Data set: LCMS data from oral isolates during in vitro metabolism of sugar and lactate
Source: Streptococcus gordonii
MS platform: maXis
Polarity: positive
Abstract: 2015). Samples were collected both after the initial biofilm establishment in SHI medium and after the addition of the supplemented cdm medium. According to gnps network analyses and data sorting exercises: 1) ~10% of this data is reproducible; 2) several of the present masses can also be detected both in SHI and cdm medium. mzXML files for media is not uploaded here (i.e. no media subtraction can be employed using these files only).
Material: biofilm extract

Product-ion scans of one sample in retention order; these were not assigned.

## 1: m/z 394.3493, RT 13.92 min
m/e	rel. int.
114.089	6
133.087	6
134.095	10
134.999	10
136.109	10
141.050	7
172.110	10
184.076	8
198.830	5
223.146	9
259.211	10
304.143	9
322.256	17
323.252	17
326.147	8
329.014	8
348.220	9
356.243	5
361.279	6
379.304	11
386.829	9
390.057	7
392.084	5
392.235	9
392.328	14
392.375	7
394.346	100

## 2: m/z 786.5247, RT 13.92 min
m/e	rel. int.
150.129	100
151.133	71
156.147	38
158.966	33
164.147	66
184.074	72
206.082	39
217.117	47
218.921	32
226.951	82
243.938	36
357.292	38
530.331	40
530.432	36
537.284	32
601.511	40
698.860	34
723.811	38
727.578	34
746.088	33
748.628	47
783.549	52
783.595	43
783.700	42
783.859	36
784.195	42
784.585	72
784.667	80

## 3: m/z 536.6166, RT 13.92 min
m/e	rel. int.
129.989	53
150.124	100
172.116	50
226.957	81
237.065	54
244.187	58
264.264	51
265.286	49
265.962	51
282.282	98
282.322	57
298.075	51
313.206	69
368.303	54
411.163	61
449.342	52
477.282	54
495.349	70
496.263	62
497.382	68
520.505	72
521.509	48
533.388	60
533.540	50
534.381	52
534.421	70
534.456	62
534.504	76

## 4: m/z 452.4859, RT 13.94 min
m/e	rel. int.
134.996	10
189.045	9
199.131	8
211.112	9
216.919	8
217.930	10
228.235	18
229.138	12
229.236	20
244.121	8
257.279	13
270.272	8
270.979	10
298.309	11
312.329	8
315.001	12
324.162	9
383.361	8
410.977	9
414.211	9
415.164	9
426.805	11
449.338	8
450.203	14
450.321	11
450.380	10
450.452	7
452.482	100

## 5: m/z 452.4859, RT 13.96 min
m/e	rel. int.
140.148	12
158.155	10
168.000	8
180.177	9
184.090	12
195.085	10
197.095	12
200.202	8
228.232	21
247.025	10
256.265	11
265.961	12
270.076	9
270.973	9
277.180	12
287.243	8
298.316	12
314.867	8
377.229	11
383.010	9
383.069	10
413.268	8
424.391	9
450.335	10
450.372	12
450.410	14
450.731	13
452.483	100

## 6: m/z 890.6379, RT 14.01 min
m/e	rel. int.
150.129	18
216.918	14
226.949	16
324.880	17
527.115	16
575.498	20
588.542	20
615.394	18
632.336	18
697.341	15
726.510	15
741.567	15
767.704	16
821.553	19
822.644	100
823.644	86
824.638	43
846.276	16
857.178	15
886.696	19
886.742	28
887.568	49
887.653	21
887.718	18
887.798	20
888.576	54
888.689	19
888.734	15

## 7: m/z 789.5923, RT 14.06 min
m/e	rel. int.
136.112	13
150.126	100
151.131	13
158.967	23
173.120	18
184.077	16
209.082	15
217.117	17
226.222	14
226.955	35
276.174	20
278.212	19
315.924	13
316.193	14
394.299	13
476.961	14
545.495	14
620.451	14
709.383	21
740.815	17
747.569	13
750.567	14
786.054	13
786.656	24
787.608	19
787.665	14
787.703	14
789.587	86

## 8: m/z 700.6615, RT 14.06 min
m/e	rel. int.
136.112	31
137.113	36
150.127	100
151.132	37
153.054	16
156.145	19
158.965	16
184.073	29
217.107	18
278.212	18
281.194	17
325.217	17
362.935	16
392.905	21
416.122	17
430.917	17
465.354	16
515.551	16
566.892	16
588.529	18
682.567	19
696.519	19
697.497	19
697.636	31
698.414	29
698.512	20
698.653	53
700.662	43

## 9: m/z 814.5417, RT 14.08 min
m/e	rel. int.
126.098	13
135.101	14
136.116	16
150.127	87
173.080	14
184.074	40
184.890	14
217.101	25
270.977	23
343.254	17
473.828	13
553.443	14
579.441	21
627.589	14
642.322	13
674.599	16
675.406	13
675.611	19
723.314	17
744.638	14
756.606	14
786.522	14
811.295	13
811.556	13
811.816	15
812.622	18
812.680	16
814.536	100

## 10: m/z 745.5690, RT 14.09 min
m/e	rel. int.
97.069	15
119.087	11
150.129	58
151.134	15
152.107	11
153.091	14
204.090	11
213.956	12
270.980	12
304.987	13
348.321	11
475.944	13
521.523	13
556.148	13
674.603	13
675.595	18
676.608	20
685.567	13
693.349	13
700.419	12
705.479	13
709.380	100
741.531	14
742.713	16
743.481	15
743.538	23
743.663	20
745.559	39

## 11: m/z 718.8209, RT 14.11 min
m/e	rel. int.
140.142	15
150.127	100
151.133	20
158.965	20
172.115	11
173.075	11
204.084	12
212.102	10
226.950	10
227.952	11
243.075	12
294.943	11
305.269	13
313.058	10
392.301	10
447.908	14
480.247	10
578.506	11
613.361	10
647.562	18
649.453	11
675.582	11
715.525	11
716.542	13
716.593	18
716.686	14
716.796	20
718.817	56

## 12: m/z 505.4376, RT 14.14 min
m/e	rel. int.
102.093	2
135.004	3
162.015	2
167.984	2
196.126	2
200.138	2
256.261	4
257.273	2
257.321	2
270.963	2
278.198	2
284.299	4
301.930	2
310.310	4
311.312	3
312.321	2
352.355	1
368.987	1
457.279	2
457.479	2
461.341	2
463.357	2
464.364	2
465.373	3
502.496	2
503.221	2
503.294	1
505.433	100

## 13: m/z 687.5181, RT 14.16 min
m/e	rel. int.
134.999	32
135.103	16
137.115	28
150.129	100
151.131	16
164.145	18
175.155	19
196.110	19
226.953	26
258.936	15
287.246	14
321.195	20
322.255	14
325.170	16
479.262	22
617.506	17
619.528	57
620.532	34
621.543	19
649.529	18
649.537	28
683.903	20
684.426	17
684.567	17
684.647	24
685.437	33
685.546	26
685.646	44

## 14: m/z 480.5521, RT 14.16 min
m/e	rel. int.
119.092	11
120.855	12
129.992	10
143.023	15
149.132	8
188.132	9
213.049	12
243.941	9
246.203	13
249.106	9
258.276	11
261.128	12
310.310	20
316.218	10
343.885	9
352.392	10
370.338	9
419.282	9
434.346	11
439.133	9
441.296	8
442.174	11
477.369	10
477.414	11
477.467	9
478.341	30
478.424	10
480.548	100

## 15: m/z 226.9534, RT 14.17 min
m/e	rel. int.
90.979	71
109.098	76
119.083	64
128.145	57
138.094	53
142.156	45
158.966	100
166.160	64
167.157	53
168.139	47
183.095	78
184.201	63
184.228	54
209.105	67
209.174	38
225.142	52

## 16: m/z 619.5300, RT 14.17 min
m/e	rel. int.
95.087	29
111.088	29
116.060	32
136.118	54
150.130	58
182.971	29
268.303	30
290.935	85
349.969	32
393.973	43
419.995	31
435.994	32
450.453	31
455.986	54
457.986	37
475.991	51
477.969	46
478.030	64
540.006	82
557.440	32
558.004	49
581.450	47
598.469	30
616.564	78
617.454	78
617.486	72
617.568	100
619.522	91

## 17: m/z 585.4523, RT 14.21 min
m/e	rel. int.
117.063	8
136.148	4
139.139	5
150.129	17
151.137	5
158.965	8
166.060	5
193.081	4
218.086	5
264.276	4
276.187	4
282.278	5
283.276	5
317.170	4
358.225	6
402.413	5
458.296	6
483.366	4
516.961	5
543.460	4
570.436	5
582.501	7
582.585	7
583.385	5
583.435	9
583.503	13
583.890	4
585.447	100

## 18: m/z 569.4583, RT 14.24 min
m/e	rel. int.
130.153	6
136.114	8
147.093	7
150.131	21
226.950	19
282.275	16
283.279	7
285.296	7
300.293	12
310.312	17
313.322	7
327.283	6
328.321	17
329.334	6
336.927	10
383.178	7
520.587	8
529.444	9
530.517	9
532.469	10
549.573	7
552.460	7
566.462	9
566.568	7
567.419	7
567.485	8
567.588	15
569.453	100

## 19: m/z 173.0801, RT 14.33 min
m/e	rel. int.
133.077	11
146.103	5
157.088	8
160.103	10
173.078	100

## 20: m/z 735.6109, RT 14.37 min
m/e	rel. int.
117.052	15
135.006	15
150.129	100
172.121	17
173.080	15
194.119	16
214.104	15
226.949	15
241.195	18
261.127	17
307.826	17
344.217	15
362.937	16
381.928	18
518.314	17
523.601	15
528.842	17
650.960	17
668.882	16
698.501	31
719.998	15
731.602	34
732.526	18
732.615	20
733.589	39
733.655	17
733.820	20
735.604	41

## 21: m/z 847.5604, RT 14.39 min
m/e	rel. int.
122.103	11
136.115	12
146.987	12
147.122	10
150.127	100
151.130	17
172.109	10
188.039	12
226.946	17
250.046	10
301.286	11
471.093	10
523.323	19
546.447	10
578.827	10
608.854	11
627.438	11
680.463	10
699.591	11
713.206	10
726.780	10
776.435	11
779.563	82
780.570	32
782.571	19
822.231	15
843.553	12
844.763	13

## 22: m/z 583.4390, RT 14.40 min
m/e	rel. int.
135.006	5
135.111	7
137.132	5
150.129	13
175.951	5
261.192	5
282.279	12
310.310	5
311.925	5
313.262	5
315.007	7
346.299	5
353.955	5
484.359	5
536.576	13
536.611	8
540.425	6
541.436	8
543.459	6
544.456	6
544.523	5
558.450	5
580.469	8
580.598	6
581.427	10
581.467	13
581.594	5
583.434	100

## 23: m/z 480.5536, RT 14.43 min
m/e	rel. int.
158.965	9
185.133	5
189.160	6
203.071	5
230.254	5
254.290	9
277.899	6
286.942	7
309.991	6
315.192	7
341.170	7
346.169	5
380.242	5
415.309	5
436.987	5
439.308	5
440.138	5
441.279	5
443.317	6
448.410	5
474.733	5
476.882	4
477.316	6
477.404	5
478.347	4
478.443	9
478.521	5
480.549	100

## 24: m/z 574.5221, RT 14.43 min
m/e	rel. int.
113.096	9
135.103	9
149.135	8
150.129	24
152.085	8
181.099	8
200.955	9
215.180	8
237.056	8
256.265	7
270.327	8
287.168	8
293.295	7
301.895	8
315.001	9
402.301	11
404.363	7
467.278	7
474.950	8
488.362	7
532.487	7
532.988	11
533.466	8
536.569	8
571.488	10
572.428	15
572.516	25
574.516	100

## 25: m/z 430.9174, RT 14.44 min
m/e	rel. int.
150.140	10
158.964	32
158.990	5
159.965	6
163.147	6
204.096	12
226.216	4
226.951	100
227.151	5
227.954	7
228.954	7
229.096	9
275.090	8
294.933	8
310.289	4
318.870	5
358.274	5
362.924	8
391.221	6
392.316	6
427.298	5
428.323	4
428.418	7

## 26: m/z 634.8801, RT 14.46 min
m/e	rel. int.
132.988	13
137.114	16
150.129	31
151.126	13
158.965	31
200.952	12
226.947	100
252.880	15
256.064	13
265.270	13
265.964	13
362.926	49
389.223	13
430.918	20
441.413	12
491.812	13
496.404	15
498.897	23
569.453	12
592.379	14
593.475	19
595.485	12
597.457	12
632.475	19
632.527	24
632.553	15
632.562	20
632.609	35

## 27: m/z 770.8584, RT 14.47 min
m/e	rel. int.
150.127	100
151.133	12
178.165	6
226.953	29
228.957	6
239.150	6
294.947	6
362.930	8
363.917	7
430.920	13
432.838	6
443.376	6
498.896	7
566.884	8
634.779	6
634.869	18
647.548	6
700.653	9
701.647	6
702.875	8
727.485	8
732.943	6
733.591	8
766.576	8
767.524	7
768.260	6
768.554	9
768.654	11

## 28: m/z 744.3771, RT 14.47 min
m/e	rel. int.
121.107	19
134.997	15
150.128	100
230.102	12
270.981	19
337.285	12
352.168	16
384.143	31
385.153	22
386.143	16
469.937	12
474.940	15
479.428	13
605.540	22
606.559	15
623.428	12
672.631	14
673.641	19
674.598	13
696.569	17
698.387	16
703.572	13
740.197	13
740.558	19
741.628	19
741.703	17
741.733	26
742.607	14

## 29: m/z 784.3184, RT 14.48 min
m/e	rel. int.
129.987	13
150.128	100
156.138	37
158.964	13
161.087	13
164.140	17
184.076	22
226.951	23
310.928	11
317.919	11
328.178	15
372.959	11
426.183	16
441.229	11
443.162	11
457.143	14
471.120	13
474.963	12
485.315	30
486.318	15
505.353	17
537.367	11
615.320	13
637.570	11
726.851	12
780.533	19
780.996	11
781.555	21

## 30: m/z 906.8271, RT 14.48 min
m/e	rel. int.
135.110	15
150.130	32
151.157	17
156.145	18
158.962	15
161.092	15
184.063	15
185.996	15
197.981	18
226.952	100
243.948	15
294.937	19
333.201	16
352.889	15
404.913	15
421.347	17
496.587	16
570.455	19
583.395	15
603.549	16
634.880	19
702.859	24
765.941	21
770.849	22
838.672	18
903.621	16
903.737	18
904.717	15

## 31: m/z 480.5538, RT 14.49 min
m/e	rel. int.
139.064	5
150.126	4
158.957	7
172.113	6
217.105	6
226.944	5
240.272	13
240.960	5
254.281	7
256.307	10
265.121	6
270.311	4
284.329	6
310.304	4
319.225	6
326.927	7
328.365	5
342.318	7
438.224	4
439.131	7
440.148	6
441.137	12
441.288	4
457.245	7
477.434	7
478.418	5
478.560	6
480.550	100
